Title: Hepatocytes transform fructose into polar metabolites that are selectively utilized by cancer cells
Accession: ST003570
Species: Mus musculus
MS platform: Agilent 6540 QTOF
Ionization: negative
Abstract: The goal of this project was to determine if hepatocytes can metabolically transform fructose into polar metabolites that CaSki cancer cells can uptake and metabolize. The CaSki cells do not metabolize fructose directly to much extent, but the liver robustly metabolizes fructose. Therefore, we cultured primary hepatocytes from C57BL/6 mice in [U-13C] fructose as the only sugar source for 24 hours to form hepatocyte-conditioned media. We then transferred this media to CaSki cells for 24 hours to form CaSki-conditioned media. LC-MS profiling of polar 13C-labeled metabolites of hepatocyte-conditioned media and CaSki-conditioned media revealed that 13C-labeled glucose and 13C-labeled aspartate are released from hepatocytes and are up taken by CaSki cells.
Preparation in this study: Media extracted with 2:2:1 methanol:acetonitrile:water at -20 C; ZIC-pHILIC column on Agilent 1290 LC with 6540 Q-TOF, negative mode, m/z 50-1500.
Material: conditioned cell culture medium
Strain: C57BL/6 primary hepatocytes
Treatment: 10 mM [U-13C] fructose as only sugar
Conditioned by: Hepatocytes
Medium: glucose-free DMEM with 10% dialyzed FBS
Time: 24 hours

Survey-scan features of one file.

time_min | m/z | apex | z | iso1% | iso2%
1.66 | 190.945 | 6.3e2 | - | - | -
1.68 | 98.962 | 8.2e2 | - | - | -
1.68 | 366.852 | 7.5e2 | - | - | -
1.68 | 134.868 | 7.3e2 | - | - | -
1.68 | 437.804 | 6.9e2 | - | - | -
1.68 | 171.004 | 6.9e2 | - | - | -
1.68 | 157.127 | 6.8e2 | - | - | -
1.68 | 216.830 | 6.0e2 | - | - | -
1.70 | 330.905 | 9.6e2 | - | - | -
1.70 | 1052.629 | 8.0e2 | - | - | -
1.70 | 127.897 | 5.8e2 | - | - | -
1.71 | 435.812 | 6.6e2 | - | - | -
1.71 | 820.594 | 6.3e2 | - | - | -
1.73 | 437.812 | 8.0e2 | - | - | -
1.73 | 168.968 | 7.1e2 | - | - | -
1.73 | 326.857 | 6.8e2 | - | - | -
1.73 | 419.843 | 6.6e2 | - | - | -
1.73 | 1068.620 | 5.8e2 | - | - | -
1.75 | 824.725 | 8.0e2 | - | - | -
1.75 | 417.845 | 7.5e2 | - | - | -
1.75 | 340.910 | 6.7e2 | - | - | -
1.76 | 149.005 | 1.5e3 | - | - | -
1.76 | 196.869 | 9.1e2 | - | - | -
1.76 | 107.935 | 7.7e2 | - | - | -
1.76 | 198.909 | 7.2e2 | - | - | -
1.76 | 339.208 | 5.8e2 | - | - | -
1.78 | 200.946 | 1.5e3 | - | - | -
1.78 | 214.835 | 1.0e3 | - | - | -
1.78 | 946.669 | 9.5e2 | - | - | -
1.78 | 212.841 | 8.6e2 | - | - | -
1.78 | 490.977 | 6.5e2 | - | - | -
1.80 | 644.744 | 7.4e2 | - | - | -
1.80 | 161.947 | 6.3e2 | - | - | -
1.81 | 281.250 | 6.2e2 | - | - | -
1.83 | 71.012 | 1.9e3 | - | - | -
1.83 | 461.901 | 9.2e2 | - | - | -
1.83 | 304.868 | 5.8e2 | - | - | -
1.85 | 246.012 | 8.6e2 | - | - | -
1.85 | 978.628 | 7.8e2 | - | - | -
1.85 | 132.872 | 7.5e2 | - | - | -
